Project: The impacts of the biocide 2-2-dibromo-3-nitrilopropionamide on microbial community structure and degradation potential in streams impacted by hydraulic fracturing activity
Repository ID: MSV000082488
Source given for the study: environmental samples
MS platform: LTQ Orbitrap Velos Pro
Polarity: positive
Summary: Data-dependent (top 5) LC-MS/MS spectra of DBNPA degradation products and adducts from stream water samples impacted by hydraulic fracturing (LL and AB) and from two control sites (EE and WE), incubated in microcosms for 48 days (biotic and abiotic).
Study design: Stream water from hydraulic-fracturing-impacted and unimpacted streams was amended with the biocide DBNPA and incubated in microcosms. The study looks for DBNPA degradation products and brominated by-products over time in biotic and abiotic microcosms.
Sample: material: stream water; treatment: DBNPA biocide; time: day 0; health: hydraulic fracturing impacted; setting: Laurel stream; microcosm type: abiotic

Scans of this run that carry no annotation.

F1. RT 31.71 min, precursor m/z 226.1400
#peak_mz | relative abundance
59.927 | 0.032
76.976 | 0.035
89.960 | 0.032
91.859 | 0.032
100.112 | 0.163
131.831 | 0.033
143.074 | 0.037
150.928 | 0.042
163.853 | 0.034
178.956 | 0.033
199.087 | 0.104
200.071 | 0.046
209.165 | 1.000
213.210 | 0.033

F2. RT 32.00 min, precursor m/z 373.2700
#peak_mz | relative abundance
228.179 | 0.022
244.202 | 0.042
245.206 | 0.064
246.208 | 0.038
337.232 | 0.021
338.216 | 0.087
338.232 | 0.057
339.218 | 0.216
355.242 | 0.375
356.245 | 1.000

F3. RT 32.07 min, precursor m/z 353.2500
#peak_mz | relative abundance
182.154 | 0.021
209.165 | 0.410
210.149 | 0.624
226.192 | 0.158
227.176 | 0.306
228.160 | 0.056
335.245 | 0.047
336.228 | 1.000
353.255 | 0.022

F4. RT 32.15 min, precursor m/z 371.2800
#peak_mz | relative abundance
210.149 | 0.024
227.176 | 0.060
244.202 | 0.166
336.229 | 0.126
337.213 | 0.459
353.255 | 0.065
354.239 | 1.000

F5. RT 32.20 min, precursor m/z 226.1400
#peak_mz | relative abundance
55.018 | 0.022
68.925 | 0.024
86.911 | 0.023
88.090 | 0.023
100.112 | 0.213
105.934 | 0.028
117.139 | 0.040
122.029 | 0.025
128.066 | 0.024
136.095 | 0.027
167.162 | 0.136
199.087 | 0.044
209.165 | 1.000
210.149 | 0.087

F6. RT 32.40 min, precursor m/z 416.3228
#peak_mz | relative abundance
181.872 | 0.033
258.007 | 0.041
260.183 | 0.034
261.204 | 0.035
271.167 | 0.043
333.090 | 0.039
367.093 | 0.035
370.252 | 0.050
371.226 | 0.050
371.317 | 0.054
372.305 | 0.192
381.202 | 0.085
398.228 | 1.000
399.212 | 0.353

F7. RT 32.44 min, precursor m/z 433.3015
#peak_mz | relative abundance
208.953 | 0.116
209.164 | 0.039
210.950 | 0.184
318.922 | 0.115
320.919 | 1.000
321.922 | 0.042
322.916 | 0.774
323.919 | 0.026
336.228 | 0.075
388.104 | 0.039
413.078 | 0.031
415.082 | 0.597
415.189 | 0.028
416.084 | 0.031

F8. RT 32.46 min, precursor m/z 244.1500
#peak_mz | relative abundance
100.112 | 0.042
209.165 | 0.340
226.144 | 1.000
226.165 | 0.024
227.147 | 0.061
227.175 | 0.319

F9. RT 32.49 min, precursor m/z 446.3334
#peak_mz | relative abundance
221.129 | 0.131
245.059 | 0.169
301.086 | 0.333
302.069 | 0.838
347.849 | 0.342
383.087 | 0.096
401.238 | 1.000
401.768 | 0.206
403.093 | 0.114
428.061 | 0.088
428.294 | 0.191
429.072 | 0.412
429.285 | 0.198
430.089 | 0.753

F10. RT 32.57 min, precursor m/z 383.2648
#peak_mz | relative abundance
256.202 | 1.000
257.206 | 0.111
354.239 | 0.795
355.242 | 0.149

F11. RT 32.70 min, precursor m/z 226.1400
#peak_mz | relative abundance
55.954 | 0.035
79.008 | 0.039
91.003 | 0.037
100.112 | 0.142
113.018 | 0.034
117.139 | 0.040
161.090 | 0.035
165.984 | 0.041
175.830 | 0.037
190.890 | 0.038
191.831 | 0.040
199.087 | 0.085
209.136 | 0.059
209.165 | 1.000

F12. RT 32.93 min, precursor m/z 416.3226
#peak_mz | relative abundance
239.175 | 0.042
242.138 | 0.048
257.186 | 0.150
267.170 | 0.124
352.259 | 0.063
353.943 | 0.050
370.270 | 1.000
371.227 | 0.062
372.305 | 0.136
380.254 | 0.066
397.326 | 0.064
398.230 | 0.137
398.266 | 0.053
399.231 | 0.046

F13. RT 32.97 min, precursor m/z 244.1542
#peak_mz | relative abundance
100.076 | 0.174
100.112 | 0.118
117.139 | 0.047
155.003 | 0.049
200.001 | 0.067
201.032 | 0.145
209.165 | 0.878
210.168 | 0.661
226.192 | 0.041
227.147 | 1.000
227.175 | 0.826
228.123 | 0.467
228.160 | 0.129
228.179 | 0.637

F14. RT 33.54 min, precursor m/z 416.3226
#peak_mz | relative abundance
286.093 | 0.060
328.962 | 0.065
344.822 | 0.089
356.291 | 0.300
370.269 | 0.446
371.228 | 0.280
371.316 | 0.246
372.305 | 0.547
398.188 | 0.074
398.229 | 0.410
398.284 | 1.000
398.766 | 0.065
399.230 | 0.170
399.268 | 0.118

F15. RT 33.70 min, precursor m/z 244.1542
#peak_mz | relative abundance
100.076 | 0.159
100.112 | 0.111
155.003 | 0.107
199.016 | 0.058
200.000 | 0.117
201.032 | 0.718
209.165 | 1.000
210.168 | 0.528
217.027 | 0.050
227.147 | 0.796
227.175 | 0.885
228.123 | 0.622
228.159 | 0.164
228.179 | 0.559

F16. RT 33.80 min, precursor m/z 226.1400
#peak_mz | relative abundance
79.104 | 0.028
97.896 | 0.031
100.112 | 0.119
120.103 | 0.037
187.870 | 0.036
199.087 | 0.081
200.070 | 0.053
209.136 | 0.038
209.165 | 1.000

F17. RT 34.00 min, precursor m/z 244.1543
#peak_mz | relative abundance
100.076 | 0.399
128.071 | 0.105
199.962 | 0.023
201.032 | 0.068
209.165 | 0.180
210.113 | 0.051
210.168 | 0.073
227.147 | 0.814
227.175 | 0.205
228.123 | 1.000
228.159 | 0.262
228.179 | 0.064

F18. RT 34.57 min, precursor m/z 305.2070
#peak_mz | relative abundance
178.123 | 0.475
205.048 | 0.204
208.133 | 0.390
221.042 | 0.363
225.160 | 0.477
232.039 | 0.217
233.043 | 0.702
259.998 | 0.247
261.960 | 0.228
276.029 | 0.223
277.033 | 0.596
277.955 | 0.412
287.076 | 0.564
287.176 | 1.000

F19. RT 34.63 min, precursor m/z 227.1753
#peak_mz | relative abundance
100.112 | 0.046
101.115 | 0.040
164.146 | 0.035
210.149 | 0.136
210.168 | 1.000

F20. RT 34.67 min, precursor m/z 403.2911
#peak_mz | relative abundance
224.128 | 0.185
240.171 | 0.098
241.155 | 0.139
313.060 | 0.118
314.067 | 0.079
315.073 | 0.126
316.069 | 0.157
343.223 | 0.330
350.207 | 0.102
358.056 | 1.000
385.082 | 0.351
385.197 | 0.487
385.246 | 0.195
386.229 | 0.330

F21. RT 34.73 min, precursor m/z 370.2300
#peak_mz | relative abundance
177.941 | 0.047
200.855 | 0.040
208.133 | 0.085
209.135 | 0.037
210.149 | 0.048
227.162 | 0.139
244.189 | 0.049
293.186 | 0.066
309.218 | 0.071
335.197 | 0.090
336.200 | 0.148
337.705 | 0.039
353.222 | 0.080
354.226 | 1.000

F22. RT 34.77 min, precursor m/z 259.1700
#peak_mz | relative abundance
114.091 | 0.175
128.071 | 0.094
224.129 | 0.033
241.155 | 0.126
242.139 | 1.000

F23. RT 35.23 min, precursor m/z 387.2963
#peak_mz | relative abundance
244.202 | 0.336
259.221 | 0.073
260.197 | 0.084
324.228 | 0.153
338.216 | 0.101
352.223 | 0.101
353.207 | 0.276
355.242 | 0.202
368.274 | 0.169
369.080 | 0.089
369.203 | 0.107
369.260 | 0.733
370.234 | 1.000
370.260 | 0.311

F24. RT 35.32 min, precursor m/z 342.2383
#peak_mz | relative abundance
212.128 | 0.089
224.128 | 0.069
227.175 | 0.070
241.155 | 0.240
243.142 | 0.068
274.212 | 0.154
297.181 | 0.062
297.191 | 0.088
323.196 | 0.107
324.200 | 1.000
324.264 | 0.155
325.139 | 0.061
325.175 | 0.089
325.202 | 0.127

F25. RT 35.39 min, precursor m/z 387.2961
#peak_mz | relative abundance
244.202 | 0.143
245.186 | 0.236
245.206 | 0.106
339.218 | 0.113
340.221 | 0.043
353.207 | 0.126
354.211 | 0.073
356.245 | 0.204
357.248 | 0.061
369.276 | 0.143
370.234 | 1.000
370.263 | 0.688
371.237 | 0.325
371.263 | 0.341

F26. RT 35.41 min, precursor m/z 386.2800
#peak_mz | relative abundance
210.149 | 0.053
227.176 | 0.097
241.191 | 0.053
244.202 | 0.216
258.218 | 0.184
336.228 | 0.037
337.212 | 0.350
350.244 | 0.027
354.239 | 0.268
355.242 | 0.030
367.271 | 0.202
368.254 | 1.000
369.258 | 0.117
386.284 | 0.542

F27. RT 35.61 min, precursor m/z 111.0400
#peak_mz | relative abundance
58.069 | 0.071
59.993 | 0.044
67.905 | 0.054
67.908 | 0.055
83.049 | 1.000
91.061 | 0.061

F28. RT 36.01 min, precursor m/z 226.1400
#peak_mz | relative abundance
84.030 | 0.034
100.112 | 0.192
116.120 | 0.036
142.076 | 0.034
145.134 | 0.038
152.899 | 0.034
178.004 | 0.039
182.060 | 0.065
199.086 | 0.097
199.181 | 0.066
200.070 | 0.039
205.919 | 0.034
209.070 | 0.058
209.165 | 1.000

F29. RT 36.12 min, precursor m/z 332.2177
#peak_mz | relative abundance
214.144 | 0.338
215.147 | 0.435
228.123 | 0.122
229.126 | 0.123
243.142 | 0.085
287.080 | 0.227
287.161 | 0.092
290.248 | 0.406
304.203 | 0.130
313.212 | 0.116
314.178 | 0.221
314.216 | 1.000
315.206 | 0.257
315.218 | 0.141

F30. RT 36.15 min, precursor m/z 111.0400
#peak_mz | relative abundance
61.894 | 0.063
64.926 | 0.060
83.049 | 1.000
97.059 | 0.062

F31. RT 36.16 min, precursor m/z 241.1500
#peak_mz | relative abundance
96.081 | 0.031
113.107 | 0.030
114.091 | 0.303
128.071 | 0.086
143.118 | 0.028
199.144 | 0.177
205.133 | 0.024
206.117 | 0.025
213.160 | 0.113
223.114 | 0.035
223.144 | 1.000
223.180 | 0.051
224.128 | 0.919
224.149 | 0.025

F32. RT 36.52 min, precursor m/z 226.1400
#peak_mz | relative abundance
66.952 | 0.034
66.962 | 0.036
100.112 | 0.166
116.126 | 0.036
119.995 | 0.048
129.957 | 0.033
146.150 | 0.035
182.059 | 0.065
192.942 | 0.033
199.087 | 0.137
199.181 | 0.051
200.071 | 0.056
209.071 | 0.086
209.165 | 1.000

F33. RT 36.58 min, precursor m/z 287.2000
#peak_mz | relative abundance
114.091 | 0.509
128.107 | 0.057
156.102 | 0.678
170.118 | 0.028
177.068 | 0.079
224.128 | 0.115
242.139 | 1.000
269.150 | 0.275
269.186 | 0.105
270.190 | 0.020
287.197 | 0.070

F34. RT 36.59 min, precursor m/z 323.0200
#peak_mz | relative abundance
114.055 | 0.006
195.149 | 0.006
196.133 | 0.179
209.165 | 0.017
213.160 | 0.010
223.039 | 0.013
226.191 | 0.032
251.034 | 0.135
295.024 | 0.173
304.024 | 0.304
305.027 | 0.055
305.186 | 0.021
323.018 | 1.000

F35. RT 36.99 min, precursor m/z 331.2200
#peak_mz | relative abundance
196.133 | 0.062
214.144 | 0.149
228.123 | 0.051
242.139 | 0.021
245.186 | 0.250
313.176 | 0.030
313.212 | 1.000

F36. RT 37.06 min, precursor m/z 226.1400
#peak_mz | relative abundance
79.009 | 0.037
88.968 | 0.038
100.112 | 0.155
107.119 | 0.038
119.995 | 0.044
123.874 | 0.038
124.058 | 0.046
182.059 | 0.044
183.999 | 0.038
194.246 | 0.040
199.086 | 0.121
200.070 | 0.069
209.071 | 0.067
209.165 | 1.000

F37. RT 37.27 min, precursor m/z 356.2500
#peak_mz | relative abundance
114.091 | 0.042
224.128 | 0.039
226.144 | 0.144
241.155 | 1.000
338.244 | 0.271
339.191 | 0.042

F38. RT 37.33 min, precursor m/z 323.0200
#peak_mz | relative abundance
196.133 | 0.097
207.149 | 0.010
223.039 | 0.012
251.034 | 0.128
295.024 | 0.170
304.024 | 0.270
305.028 | 0.042
305.186 | 0.014
305.222 | 0.005
306.145 | 0.011
323.018 | 1.000

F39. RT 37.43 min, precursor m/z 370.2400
#peak_mz | relative abundance
208.133 | 0.038
210.149 | 0.034
225.160 | 0.080
226.144 | 0.102
226.159 | 0.054
241.155 | 0.064
243.170 | 0.054
243.186 | 0.049
255.170 | 0.056
335.197 | 0.074
351.069 | 0.091
352.071 | 0.331
352.223 | 0.270
353.207 | 1.000

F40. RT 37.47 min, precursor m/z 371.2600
#peak_mz | relative abundance
210.149 | 0.027
227.175 | 0.054
244.202 | 0.163
256.118 | 0.027
336.228 | 0.124
337.212 | 0.454
353.208 | 0.020
353.255 | 0.067
354.238 | 1.000
371.265 | 0.177

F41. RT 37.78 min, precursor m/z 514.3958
#peak_mz | relative abundance
353.207 | 0.039
354.239 | 0.049
355.224 | 0.031
355.242 | 0.038
370.234 | 0.092
372.250 | 0.039
479.287 | 0.047
480.270 | 0.097
480.326 | 0.081
496.350 | 0.087
497.297 | 0.644
497.353 | 1.000
498.281 | 0.331
498.337 | 0.117

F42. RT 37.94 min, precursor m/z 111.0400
#peak_mz | relative abundance
53.884 | 0.058
55.070 | 0.055
67.519 | 0.055
68.645 | 0.058
74.305 | 0.058
77.195 | 0.055
83.049 | 1.000
83.236 | 0.058
86.566 | 0.063
89.781 | 0.064
90.507 | 0.132
92.230 | 0.059
99.512 | 0.093
101.556 | 0.149

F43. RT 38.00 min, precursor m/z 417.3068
#peak_mz | relative abundance
159.065 | 0.108
202.108 | 0.962
203.111 | 0.708
216.123 | 0.958
217.126 | 0.974
242.139 | 0.514
286.128 | 0.306
371.228 | 0.110
372.231 | 0.964
373.233 | 0.215
374.030 | 0.134
399.174 | 0.085
399.211 | 0.533
399.268 | 1.000

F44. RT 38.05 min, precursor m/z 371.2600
#peak_mz | relative abundance
227.175 | 0.036
244.202 | 0.123
336.228 | 0.087
337.212 | 0.326
353.255 | 0.058
354.239 | 1.000

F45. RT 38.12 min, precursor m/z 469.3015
#peak_mz | relative abundance
210.149 | 0.051
227.176 | 0.038
336.228 | 0.093
337.212 | 0.384
342.239 | 0.035
354.239 | 1.000
355.225 | 0.050
355.240 | 0.054
433.318 | 0.116
451.292 | 0.109
451.328 | 0.707
452.275 | 0.067
452.333 | 0.024
469.302 | 0.060

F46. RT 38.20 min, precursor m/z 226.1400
#peak_mz | relative abundance
56.017 | 0.031
64.060 | 0.031
70.056 | 0.029
81.114 | 0.029
95.939 | 0.029
100.112 | 0.126
114.849 | 0.029
127.834 | 0.032
135.062 | 0.038
157.883 | 0.031
199.087 | 0.127
209.071 | 0.059
209.165 | 1.000
210.148 | 0.039

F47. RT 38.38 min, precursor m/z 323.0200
#peak_mz | relative abundance
196.133 | 0.060
223.039 | 0.014
251.034 | 0.138
295.024 | 0.182
304.024 | 0.250
305.028 | 0.039
305.186 | 0.013
323.019 | 1.000

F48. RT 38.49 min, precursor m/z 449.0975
#peak_mz | relative abundance
196.133 | 0.140
225.160 | 0.151
305.222 | 0.124
322.211 | 0.161
322.249 | 0.165
323.216 | 0.412
337.212 | 0.142
352.223 | 0.167
354.239 | 0.467
366.222 | 0.224
371.266 | 0.162
430.290 | 0.250
431.087 | 1.000
432.286 | 0.128

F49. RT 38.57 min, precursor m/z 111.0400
#peak_mz | relative abundance
59.017 | 0.067
80.983 | 0.061
83.049 | 1.000
87.114 | 0.066
100.114 | 0.065

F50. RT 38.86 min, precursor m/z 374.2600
#peak_mz | relative abundance
245.186 | 0.023
247.193 | 0.020
337.213 | 0.032
338.216 | 0.109
339.218 | 0.392
354.239 | 0.071
355.242 | 0.253
356.244 | 1.000
357.229 | 0.897

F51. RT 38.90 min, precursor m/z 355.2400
#peak_mz | relative abundance
209.165 | 0.021
210.149 | 0.130
211.152 | 0.023
227.175 | 0.037
228.159 | 0.048
336.228 | 0.031
337.212 | 1.000
338.216 | 0.135

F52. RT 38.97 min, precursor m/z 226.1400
#peak_mz | relative abundance
63.981 | 0.028
82.045 | 0.027
85.065 | 0.026
85.866 | 0.028
100.112 | 0.164
119.054 | 0.028
157.061 | 0.077
199.087 | 0.089
200.071 | 0.038
202.109 | 0.032
209.137 | 0.040
209.165 | 1.000
210.149 | 0.090
223.169 | 0.026

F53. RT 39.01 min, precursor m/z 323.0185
#peak_mz | relative abundance
196.133 | 0.038
223.039 | 0.011
242.139 | 0.007
251.034 | 0.122
295.024 | 0.162
304.024 | 0.344
305.028 | 0.060
305.186 | 0.010
323.018 | 1.000

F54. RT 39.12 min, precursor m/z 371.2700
#peak_mz | relative abundance
99.982 | 0.040
148.888 | 0.039
172.078 | 0.044
180.120 | 0.049
195.804 | 0.041
203.917 | 0.041
241.052 | 0.044
257.004 | 0.039
262.760 | 0.044
326.000 | 0.040
336.227 | 0.058
337.212 | 0.389
354.239 | 1.000
355.223 | 0.546

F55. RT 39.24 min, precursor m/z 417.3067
#peak_mz | relative abundance
202.108 | 0.416
203.111 | 0.297
209.165 | 0.081
216.123 | 0.228
217.126 | 0.191
242.138 | 0.083
256.174 | 0.075
268.118 | 0.084
309.253 | 0.073
335.245 | 0.181
372.231 | 0.370
374.029 | 0.102
399.212 | 0.320
399.268 | 1.000

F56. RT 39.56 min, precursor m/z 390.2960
#peak_mz | relative abundance
242.138 | 0.063
245.186 | 0.084
246.190 | 0.088
255.171 | 0.078
304.800 | 0.206
316.195 | 0.474
326.216 | 0.091
345.132 | 0.089
371.947 | 0.082
372.134 | 0.098
372.177 | 0.058
372.237 | 1.000
373.151 | 0.306
373.209 | 0.107

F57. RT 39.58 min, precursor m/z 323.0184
#peak_mz | relative abundance
196.133 | 0.039
223.039 | 0.011
251.034 | 0.116
295.024 | 0.143
304.024 | 0.407
305.027 | 0.064
305.186 | 0.009
323.019 | 1.000

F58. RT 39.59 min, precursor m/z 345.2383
#peak_mz | relative abundance
114.091 | 0.094
115.095 | 0.037
196.133 | 0.043
196.152 | 0.028
197.137 | 0.066
214.144 | 0.365
215.147 | 0.517
225.132 | 0.031
242.139 | 0.168
243.142 | 0.297
310.221 | 0.120
327.228 | 0.085
328.231 | 1.000

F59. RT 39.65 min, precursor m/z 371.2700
#peak_mz | relative abundance
114.091 | 0.027
227.175 | 0.032
240.123 | 0.022
242.139 | 0.229
244.202 | 0.103
336.228 | 0.072
337.212 | 0.280
353.207 | 0.024
353.255 | 0.057
354.239 | 1.000

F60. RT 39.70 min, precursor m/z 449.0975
#peak_mz | relative abundance
205.134 | 0.523
209.165 | 0.490
210.149 | 0.098
226.192 | 0.048
228.160 | 0.090
245.186 | 0.152
321.265 | 0.263
336.228 | 1.000
337.212 | 0.051
352.223 | 0.055
354.239 | 0.394
369.250 | 0.045
431.087 | 0.488
431.302 | 0.335

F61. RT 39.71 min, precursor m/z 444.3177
#peak_mz | relative abundance
244.202 | 0.130
337.212 | 0.112
338.216 | 0.228
354.239 | 0.338
355.242 | 0.523
373.253 | 0.116
384.286 | 0.269
425.275 | 0.147
425.312 | 0.228
426.262 | 0.458
426.301 | 0.334
427.056 | 0.185
427.263 | 1.000
427.299 | 0.289

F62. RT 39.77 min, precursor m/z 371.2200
#peak_mz | relative abundance
114.091 | 0.032
227.175 | 0.021
240.123 | 0.333
242.139 | 0.153
244.202 | 0.107
336.228 | 0.062
337.212 | 0.219
353.208 | 0.048
353.255 | 0.054
354.239 | 1.000

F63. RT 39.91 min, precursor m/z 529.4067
#peak_mz | relative abundance
244.202 | 0.091
302.207 | 0.060
337.213 | 0.105
354.239 | 0.163
358.270 | 0.076
402.260 | 0.076
412.245 | 0.134
413.228 | 0.090
457.339 | 0.180
467.323 | 0.125
468.307 | 0.500
485.334 | 1.000
511.313 | 0.492
512.297 | 0.551

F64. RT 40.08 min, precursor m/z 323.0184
#peak_mz | relative abundance
196.133 | 0.028
251.034 | 0.102
295.024 | 0.128
304.024 | 0.532
305.028 | 0.078
323.018 | 1.000

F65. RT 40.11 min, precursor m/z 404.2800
#peak_mz | relative abundance
105.091 | 0.074
224.128 | 0.208
235.117 | 0.071
241.155 | 0.181
242.139 | 0.094
244.203 | 0.137
253.155 | 0.176
351.191 | 0.161
359.060 | 0.555
368.221 | 0.108
369.207 | 0.093
386.067 | 1.000
386.228 | 0.212
387.195 | 0.085

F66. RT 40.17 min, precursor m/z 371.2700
#peak_mz | relative abundance
227.176 | 0.032
240.123 | 0.099
242.139 | 0.048
244.202 | 0.109
336.228 | 0.074
337.212 | 0.282
353.207 | 0.023
353.255 | 0.058
354.239 | 1.000

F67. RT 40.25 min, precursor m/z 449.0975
#peak_mz | relative abundance
205.134 | 0.318
209.165 | 0.228
210.149 | 0.081
225.160 | 0.098
245.186 | 0.074
321.265 | 0.145
322.249 | 0.117
336.228 | 0.626
337.212 | 0.197
352.223 | 0.146
354.239 | 0.369
369.250 | 0.087
431.087 | 1.000
431.302 | 0.213

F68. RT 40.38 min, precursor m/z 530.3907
#peak_mz | relative abundance
338.216 | 0.071
355.243 | 0.068
387.298 | 0.064
403.308 | 0.059
422.170 | 0.063
485.006 | 0.167
485.333 | 1.000
486.073 | 0.175
486.337 | 0.072
512.054 | 0.229
512.317 | 0.475
513.298 | 0.160
513.343 | 0.342
514.347 | 0.063

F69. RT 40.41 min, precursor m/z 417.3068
#peak_mz | relative abundance
202.107 | 0.172
203.111 | 0.153
216.123 | 0.133
217.127 | 0.127
330.275 | 0.146
331.279 | 0.613
372.231 | 0.415
373.046 | 0.096
373.288 | 0.134
374.029 | 0.140
399.061 | 0.105
399.211 | 0.244
399.255 | 0.163
399.305 | 1.000

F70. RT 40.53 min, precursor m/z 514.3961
#peak_mz | relative abundance
239.138 | 0.109
337.213 | 0.093
353.207 | 0.129
354.239 | 0.081
370.233 | 0.612
384.213 | 0.249
388.244 | 0.906
426.260 | 0.097
452.331 | 0.193
479.287 | 0.142
479.321 | 0.093
497.297 | 1.000
497.332 | 0.637
498.282 | 0.179

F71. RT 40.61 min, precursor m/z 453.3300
#peak_mz | relative abundance
209.165 | 0.317
210.149 | 0.264
211.152 | 0.216
337.213 | 0.359
337.230 | 0.230
338.216 | 1.000
339.218 | 0.284
354.239 | 0.306
355.242 | 0.854
356.245 | 0.459
434.321 | 0.248
435.305 | 0.226
435.334 | 0.214
453.334 | 0.309

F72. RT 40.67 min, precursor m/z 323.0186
#peak_mz | relative abundance
196.133 | 0.017
223.039 | 0.011
251.034 | 0.115
295.024 | 0.145
304.024 | 0.551
305.028 | 0.092
305.186 | 0.020
323.019 | 1.000

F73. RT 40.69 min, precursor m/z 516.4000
#peak_mz | relative abundance
234.955 | 0.083
333.181 | 0.069
354.242 | 0.061
359.273 | 0.117
389.247 | 0.072
453.333 | 0.293
472.114 | 0.118
480.290 | 0.238
481.274 | 0.113
494.300 | 0.094
498.272 | 0.253
498.302 | 1.000
499.280 | 0.077
500.145 | 0.110

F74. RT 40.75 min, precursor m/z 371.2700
#peak_mz | relative abundance
227.175 | 0.041
240.123 | 0.051
242.139 | 0.023
244.202 | 0.130
336.228 | 0.101
337.212 | 0.365
353.255 | 0.064
354.239 | 1.000

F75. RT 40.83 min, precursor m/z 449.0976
#peak_mz | relative abundance
205.134 | 0.809
225.160 | 0.136
305.222 | 0.198
321.265 | 0.159
322.249 | 0.137
336.228 | 0.464
337.212 | 0.228
352.223 | 0.324
354.239 | 1.000
371.265 | 0.313
431.087 | 0.662
431.302 | 0.654
432.149 | 0.183
432.286 | 0.195

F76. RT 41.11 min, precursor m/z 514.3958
#peak_mz | relative abundance
256.166 | 0.060
336.228 | 0.091
337.212 | 0.429
354.239 | 1.000
355.223 | 0.307
358.270 | 0.147
372.249 | 0.316
388.245 | 0.085
479.286 | 0.097
480.270 | 0.112
480.306 | 0.066
497.297 | 0.888
498.281 | 0.412
498.314 | 0.158

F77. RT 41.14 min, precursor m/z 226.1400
#peak_mz | relative abundance
56.067 | 0.029
67.950 | 0.032
71.991 | 0.034
93.098 | 0.032
100.112 | 0.097
118.140 | 0.033
151.141 | 0.032
177.981 | 0.035
199.087 | 0.066
209.165 | 1.000

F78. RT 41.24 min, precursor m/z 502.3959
#peak_mz | relative abundance
338.217 | 0.123
354.238 | 0.066
355.244 | 0.145
372.223 | 0.048
411.270 | 0.043
427.295 | 0.085
428.297 | 0.540
466.257 | 0.042
466.313 | 0.060
467.298 | 0.074
484.265 | 0.172
484.324 | 1.000
484.362 | 0.082
485.308 | 0.101

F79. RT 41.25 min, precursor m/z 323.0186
#peak_mz | relative abundance
196.133 | 0.115
223.039 | 0.010
226.144 | 0.016
251.034 | 0.100
295.024 | 0.122
304.024 | 0.365
305.028 | 0.056
323.018 | 1.000

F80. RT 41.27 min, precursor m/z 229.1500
#peak_mz | relative abundance
100.112 | 0.113
101.115 | 0.040
108.044 | 0.261
127.123 | 0.044
151.039 | 0.038
160.133 | 0.199
161.137 | 0.135
168.175 | 0.046
169.178 | 0.062
209.165 | 0.273
210.168 | 0.043
211.005 | 0.047
211.172 | 1.000
212.128 | 0.078

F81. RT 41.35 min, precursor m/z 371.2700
#peak_mz | relative abundance
227.175 | 0.049
240.123 | 0.027
242.139 | 0.021
244.202 | 0.146
336.228 | 0.109
337.212 | 0.409
353.255 | 0.059
354.238 | 1.000
371.265 | 0.043

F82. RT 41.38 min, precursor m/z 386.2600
#peak_mz | relative abundance
210.149 | 0.026
227.176 | 0.059
228.160 | 0.025
241.191 | 0.040
245.186 | 0.143
258.218 | 0.025
269.186 | 0.036
337.212 | 0.314
350.066 | 0.206
355.223 | 0.218
368.077 | 0.827
368.254 | 1.000
386.265 | 0.152

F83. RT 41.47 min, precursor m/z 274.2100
#peak_mz | relative abundance
188.107 | 0.078
229.155 | 0.030
247.050 | 0.030
256.062 | 0.039
256.118 | 0.064
256.174 | 0.196
257.121 | 0.022
257.150 | 1.000
257.177 | 0.061

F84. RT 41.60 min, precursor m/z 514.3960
#peak_mz | relative abundance
337.212 | 0.105
354.240 | 0.080
355.240 | 0.078
370.237 | 0.069
399.368 | 0.138
425.065 | 0.128
451.328 | 0.675
468.053 | 0.066
496.065 | 0.580
496.262 | 0.202
496.314 | 0.847
496.347 | 1.000
497.291 | 0.077
497.333 | 0.200

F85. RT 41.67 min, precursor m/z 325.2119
#peak_mz | relative abundance
214.144 | 0.125
223.144 | 0.107
307.202 | 0.066
308.205 | 1.000
308.232 | 0.031
309.181 | 0.104

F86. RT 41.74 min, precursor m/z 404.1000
#peak_mz | relative abundance
207.149 | 0.033
226.144 | 0.029
242.138 | 0.049
357.239 | 0.037
359.059 | 0.156
385.082 | 0.185
385.232 | 0.181
386.068 | 0.316
386.221 | 0.025
386.244 | 1.000
386.282 | 0.027
387.056 | 0.050
387.192 | 0.060
387.231 | 0.047

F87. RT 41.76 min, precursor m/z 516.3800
#peak_mz | relative abundance
245.186 | 0.249
338.217 | 0.109
350.066 | 0.109
355.242 | 0.265
470.304 | 0.163
470.982 | 0.143
472.985 | 0.128
481.310 | 0.116
498.278 | 1.000
498.308 | 0.511
498.332 | 0.317
498.364 | 0.114
499.284 | 0.330
499.322 | 0.150

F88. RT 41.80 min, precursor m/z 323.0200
#peak_mz | relative abundance
196.133 | 0.070
223.039 | 0.010
251.034 | 0.105
295.024 | 0.133
304.024 | 0.276
305.028 | 0.048
305.186 | 0.008
323.019 | 1.000

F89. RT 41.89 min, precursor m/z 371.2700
#peak_mz | relative abundance
226.144 | 0.028
227.175 | 0.045
240.123 | 0.023
244.202 | 0.145
336.228 | 0.114
337.212 | 0.406
353.207 | 0.618
353.256 | 0.057
354.239 | 1.000

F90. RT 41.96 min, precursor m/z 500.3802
#peak_mz | relative abundance
337.212 | 0.088
354.238 | 0.135
355.241 | 0.222
356.226 | 0.122
369.202 | 0.146
370.233 | 0.125
371.265 | 0.241
372.268 | 0.608
373.252 | 0.088
465.281 | 0.090
481.376 | 0.085
482.245 | 0.087
482.308 | 1.000
483.292 | 0.470

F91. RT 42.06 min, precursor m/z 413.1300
#peak_mz | relative abundance
368.077 | 1.000
377.113 | 0.060
395.066 | 0.139
395.124 | 0.295
